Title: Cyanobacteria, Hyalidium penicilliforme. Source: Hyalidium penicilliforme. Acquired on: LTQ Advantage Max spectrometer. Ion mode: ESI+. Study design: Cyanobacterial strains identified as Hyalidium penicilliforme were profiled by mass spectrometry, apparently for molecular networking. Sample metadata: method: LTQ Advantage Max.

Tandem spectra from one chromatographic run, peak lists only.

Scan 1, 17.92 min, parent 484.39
466.18; 100
452.19; 49
256.15; 40
434.35; 5

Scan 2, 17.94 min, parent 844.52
758.36; 100
759.43; 37
772.52; 29
686.50; 19
773.56; 12
747.24; 10
687.57; 7

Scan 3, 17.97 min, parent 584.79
565.99; 100
453.11; 64
566.61; 63
569.94; 61
450.64; 52
567.50; 52
439.27; 51
523.46; 50
472.31; 45
554.53; 43
574.87; 42
219.26; 41
555.81; 39
438.35; 32
338.03; 32
495.09; 31
565.16; 30
516.47; 29

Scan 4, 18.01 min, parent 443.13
425.27; 100
443.16; 37
407.10; 32
203.16; 23
217.17; 15
287.05; 15
424.60; 15
191.14; 14
245.21; 14
273.15; 12
428.25; 12
415.29; 11
205.03; 10
393.15; 9
214.90; 9
397.03; 9
429.29; 8
240.01; 8

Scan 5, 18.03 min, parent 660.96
574.17; 100
629.02; 77
554.14; 42
633.16; 40
627.92; 39
601.38; 27
543.26; 17
555.21; 13
643.33; 10
600.76; 4

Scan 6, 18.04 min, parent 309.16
277.04; 100
291.16; 48
294.27; 17
220.98; 14
235.20; 11
253.05; 8
270.49; 8
241.15; 7
261.23; 6
299.71; 6
225.26; 5
94.96; 5
226.34; 5
259.15; 5
192.96; 4

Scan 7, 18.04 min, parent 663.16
575.11; 100
630.14; 77
556.16; 69
555.14; 67
576.20; 57
634.08; 41
631.21; 33
451.10; 27
635.22; 25
557.24; 23
603.27; 18
545.20; 15
554.45; 15
544.27; 12
602.17; 12
564.10; 11
632.27; 8
569.43; 6

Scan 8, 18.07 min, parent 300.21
163.05; 100
262.16; 89
180.08; 87
99.91; 48
264.07; 5
218.03; 5
269.10; 4

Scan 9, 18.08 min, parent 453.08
221.03; 100
319.05; 42
434.91; 19
453.15; 18
420.41; 8
381.16; 6
402.90; 5
353.37; 4

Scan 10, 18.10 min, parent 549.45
487.25; 100
465.15; 44
505.25; 31
403.24; 27
488.26; 23
319.13; 15
466.20; 7
506.48; 7
421.22; 7
337.16; 6
531.26; 5
404.25; 5
375.20; 4

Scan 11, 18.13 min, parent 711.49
692.81; 100
692.13; 49
683.83; 44
683.18; 20
674.88; 16
674.23; 5

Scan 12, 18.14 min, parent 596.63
552.23; 100
553.37; 18
578.01; 12
551.14; 5
283.09; 4

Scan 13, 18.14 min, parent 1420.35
821.21; 100
803.29; 48
1383.37; 19
785.31; 14
1401.33; 13
767.30; 6
1365.44; 4

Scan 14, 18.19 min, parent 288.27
167.97; 100
206.04; 94
94.87; 23
82.84; 16
108.85; 10
250.13; 6
99.84; 6
168.94; 5

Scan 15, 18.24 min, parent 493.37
475.17; 100
393.15; 82
341.11; 26
359.15; 16
394.26; 11
333.15; 8
259.04; 4
476.19; 4

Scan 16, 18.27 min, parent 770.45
673.36; 100
710.39; 46
674.34; 11
711.50; 9
613.33; 8

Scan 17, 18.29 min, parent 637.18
511.02; 100
492.89; 25
465.09; 16
618.95; 9
591.22; 5

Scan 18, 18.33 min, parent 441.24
220.96; 100
221.94; 89
223.04; 83
142.79; 73
320.91; 68
423.10; 40
441.20; 35
318.98; 33
361.28; 32
320.02; 24
353.18; 9
426.15; 8
315.14; 7
179.06; 7
413.58; 6
405.30; 6
362.32; 5
302.78; 5

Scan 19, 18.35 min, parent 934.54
905.32; 100
915.18; 66
906.49; 42
834.14; 30
394.97; 28
901.09; 25
916.16; 24
751.17; 20
917.47; 18
799.31; 17
641.01; 16
655.49; 16
806.17; 16
902.40; 16
495.09; 15
585.95; 15
897.20; 14
722.58; 13

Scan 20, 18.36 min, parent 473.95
473.85; 100
236.28; 31
455.55; 29
460.49; 22
338.84; 22
347.36; 20
456.44; 20
446.63; 20
464.96; 19
459.29; 19
391.10; 16
371.89; 15
447.38; 14
423.22; 14
430.32; 11
346.76; 11
438.70; 10
436.73; 10

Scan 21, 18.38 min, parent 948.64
930.23; 100
827.85; 44
828.69; 41
911.49; 33
868.22; 30
767.82; 29
802.49; 26
939.64; 24
848.44; 19
904.46; 19
812.91; 19
805.29; 17
599.15; 17
892.36; 16
889.62; 16
648.37; 15
409.04; 14
720.92; 14

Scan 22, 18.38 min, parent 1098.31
1014.15; 100
434.12; 51
1080.25; 51
1079.31; 26
996.19; 14
1017.79; 12
899.03; 12
1014.82; 11
499.88; 10
1016.77; 10
581.55; 9
1001.41; 8
772.38; 8
563.56; 8
900.76; 7
717.46; 7
781.08; 6
687.66; 6

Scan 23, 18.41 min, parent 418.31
224.03; 100
165.92; 29
180.03; 11
245.93; 10
374.12; 9
225.07; 9
348.14; 7
201.94; 6

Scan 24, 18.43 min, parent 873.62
772.24; 100
855.33; 74
829.32; 70
775.31; 69
774.21; 62
585.18; 53
434.11; 44
836.81; 44
828.32; 38
854.29; 30
711.47; 28
814.35; 27
773.19; 27
544.79; 26
804.40; 22
756.93; 22
843.51; 22
751.58; 21

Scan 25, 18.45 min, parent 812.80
650.42; 100
754.37; 78
648.89; 73
586.71; 69
651.38; 67
587.40; 58
768.49; 55
769.94; 48
679.08; 47
795.80; 44
794.31; 40
257.20; 40
785.08; 37
533.18; 32
585.88; 26
686.01; 25
753.17; 25
781.50; 24

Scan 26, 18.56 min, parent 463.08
383.28; 100
445.26; 11
400.72; 10
397.93; 10
463.24; 8
239.96; 6
427.15; 5
394.90; 5
337.29; 5
420.09; 5
402.44; 4
419.38; 4

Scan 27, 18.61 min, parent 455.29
437.08; 100
420.18; 75
438.14; 35
326.11; 21
419.29; 15
410.17; 15
291.24; 12
147.06; 9
409.02; 6

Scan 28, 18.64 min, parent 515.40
202.99; 100
259.08; 56
493.11; 35
503.58; 33
497.26; 32
185.01; 30
496.34; 16
479.20; 16
498.14; 12
505.69; 11
515.20; 10
491.76; 10
506.65; 9
199.13; 9
353.18; 7
461.09; 7
429.96; 7
455.08; 6

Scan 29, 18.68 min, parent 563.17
544.83; 100
553.12; 36
553.81; 27
543.89; 9
535.68; 7
534.84; 4

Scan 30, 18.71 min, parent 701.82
683.35; 100
674.21; 29
665.09; 14
674.86; 12
665.79; 6
